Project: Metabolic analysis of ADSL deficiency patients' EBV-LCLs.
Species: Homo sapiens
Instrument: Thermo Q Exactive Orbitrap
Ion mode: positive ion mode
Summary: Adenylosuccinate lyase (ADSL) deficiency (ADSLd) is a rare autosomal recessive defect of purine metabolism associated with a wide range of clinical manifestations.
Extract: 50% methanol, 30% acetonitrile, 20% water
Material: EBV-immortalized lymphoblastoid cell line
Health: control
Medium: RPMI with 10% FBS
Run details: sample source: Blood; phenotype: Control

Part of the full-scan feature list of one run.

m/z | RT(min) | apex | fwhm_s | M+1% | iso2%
193.095 | 10.55 | 1.5e5 | 14 | - | -
123.092 | 10.55 | 1.2e5 | 21 | - | -
168.123 | 10.55 | 1.1e5 | 15 | - | -
186.113 | 10.55 | 1.1e5 | 13 | - | -
130.123 | 10.55 | 1.1e5 | 11 | - | -
236.149 | 10.55 | 1.0e5 | 15 | - | -
220.082 | 10.57 | 9.0e5 | 9 | - | -
637.134 | 10.57 | 5.2e5 | 13 | 27 | -
190.117 | 10.57 | 5.2e5 | 51 | - | -
251.185 | 10.57 | 4.0e5 | 46 | - | -
235.913 | 10.57 | 3.5e5 | 25 | - | -
253.180 | 10.57 | 2.1e5 | 36 | - | -
158.081 | 10.57 | 1.9e5 | 20 | - | -
174.087 | 10.57 | 1.9e5 | 24 | - | -
204.087 | 10.57 | 1.9e5 | 19 | - | -
187.108 | 10.57 | 1.8e5 | 21 | - | -
408.368 | 10.57 | 1.7e5 | 19 | - | -
695.132 | 10.57 | 1.7e5 | 6 | - | -
110.060 | 10.57 | 1.6e5 | 14 | - | -
205.108 | 10.57 | 1.3e5 | 16 | - | -
203.103 | 10.57 | 1.3e5 | 9 | - | -
159.077 | 10.57 | 1.3e5 | 15 | - | -
156.102 | 10.57 | 1.2e5 | 16 | - | -
201.160 | 10.57 | 1.2e5 | 13 | - | -
317.154 | 10.57 | 1.2e5 | 6 | - | -
185.129 | 10.57 | 1.1e5 | 18 | - | -
323.145 | 10.57 | 1.1e5 | 9 | - | -
152.071 | 10.57 | 1.1e5 | 16 | - | -
320.243 | 10.57 | 1.1e5 | 15 | - | -
188.128 | 10.57 | 1.1e5 | 8 | - | -
200.128 | 10.57 | 1.1e5 | 13 | - | -
233.915 | 10.59 | 4.8e5 | 16 | - | -
270.148 | 10.59 | 3.3e5 | 11 | - | -
329.174 | 10.59 | 3.1e5 | 9 | - | -
103.955 | 10.59 | 2.7e5 | 11 | - | -
261.121 | 10.59 | 2.5e5 | 13 | - | -
242.063 | 10.59 | 2.4e5 | 6 | - | -
146.081 | 10.59 | 2.2e5 | 21 | - | -
304.162 | 10.59 | 2.2e5 | 8 | - | -
97.027 | 10.59 | 1.5e5 | 8 | - | -
251.124 | 10.59 | 1.4e5 | 5 | - | -
369.005 | 10.59 | 1.4e5 | 8 | - | -
306.181 | 10.59 | 1.3e5 | 8 | - | -
219.098 | 10.59 | 1.3e5 | 8 | - | -
237.911 | 10.59 | 1.2e5 | 13 | - | -
180.102 | 10.59 | 1.2e5 | 6 | - | -
328.011 | 10.61 | 5.3e5 | 23 | - | -
295.096 | 10.61 | 3.0e5 | 9 | - | -
245.059 | 10.61 | 2.5e5 | 9 | - | -
655.153 | 10.61 | 2.2e5 | 9 | - | -
382.201 | 10.61 | 2.1e5 | 9 | - | -
212.179 | 10.61 | 1.9e5 | 9 | - | -
677.135 | 10.61 | 1.7e5 | 9 | - | -
308.238 | 10.61 | 1.5e5 | 8 | - | -
231.134 | 10.61 | 1.4e5 | 19 | - | -
291.065 | 10.61 | 1.4e5 | 8 | - | -
233.113 | 10.61 | 1.2e5 | 16 | - | -
214.099 | 10.63 | 8.2e5 | 46 | 16 | -
100.076 | 10.63 | 7.9e5 | 19 | - | -
233.059 | 10.63 | 7.4e5 | 11 | - | -
247.094 | 10.63 | 4.2e5 | 8 | - | -
251.000 | 10.63 | 4.1e5 | 24 | - | -
235.634 | 10.63 | 3.6e5 | 9 | - | -
117.066 | 10.63 | 3.4e5 | 18 | - | -
306.076 | 10.63 | 3.0e5 | 9 | - | -
389.177 | 10.63 | 2.2e5 | 5 | - | -
383.217 | 10.63 | 1.5e5 | 35 | - | -
637.157 | 10.65 | 6.2e5 | 8 | - | -
162.022 | 10.65 | 3.2e5 | 7 | - | -
77.022 | 10.65 | 2.6e5 | 10 | - | -
659.137 | 10.65 | 2.6e5 | 9 | - | -
188.092 | 10.65 | 2.1e5 | 5 | - | -
212.124 | 10.65 | 1.1e5 | 11 | - | -
148.051 | 10.67 | 1.1e6 | 10 | - | -
346.047 | 10.67 | 6.9e5 | 12 | - | -
615.174 | 10.67 | 6.6e5 | 9 | 28 | -
541.163 | 10.67 | 5.8e5 | 9 | - | -
212.011 | 10.67 | 2.0e5 | 29 | - | -
148.108 | 10.69 | 6.5e5 | 7 | - | -
213.094 | 10.69 | 5.4e5 | 30 | - | -
148.073 | 10.69 | 4.6e5 | 11 | - | -
360.151 | 10.69 | 3.0e5 | 14 | - | -
130.009 | 10.69 | 2.7e5 | 6 | - | -
130.064 | 10.69 | 2.5e5 | 7 | - | -
88.039 | 10.69 | 2.3e5 | 12 | - | -
307.944 | 10.69 | 2.1e5 | 8 | - | -
130.090 | 10.69 | 1.1e5 | 9 | - | -
212.084 | 10.71 | 7.8e5 | 20 | - | -
189.087 | 10.73 | 9.6e5 | 12 | - | -
252.108 | 10.73 | 9.6e5 | 12 | - | -
352.055 | 10.73 | 5.9e5 | 29 | - | -
686.098 | 10.73 | 5.0e5 | 14 | - | -
295.114 | 10.73 | 3.2e5 | 10 | - | -
432.280 | 10.73 | 2.6e5 | 9 | - | -
212.180 | 10.73 | 2.4e5 | 14 | - | -
476.058 | 10.73 | 1.5e5 | 7 | - | -
542.069 | 10.75 | 5.9e5 | 14 | - | -
172.060 | 10.75 | 5.6e5 | 14 | - | -
131.047 | 10.75 | 4.7e5 | 7 | - | -
212.127 | 10.75 | 3.5e5 | 15 | - | -
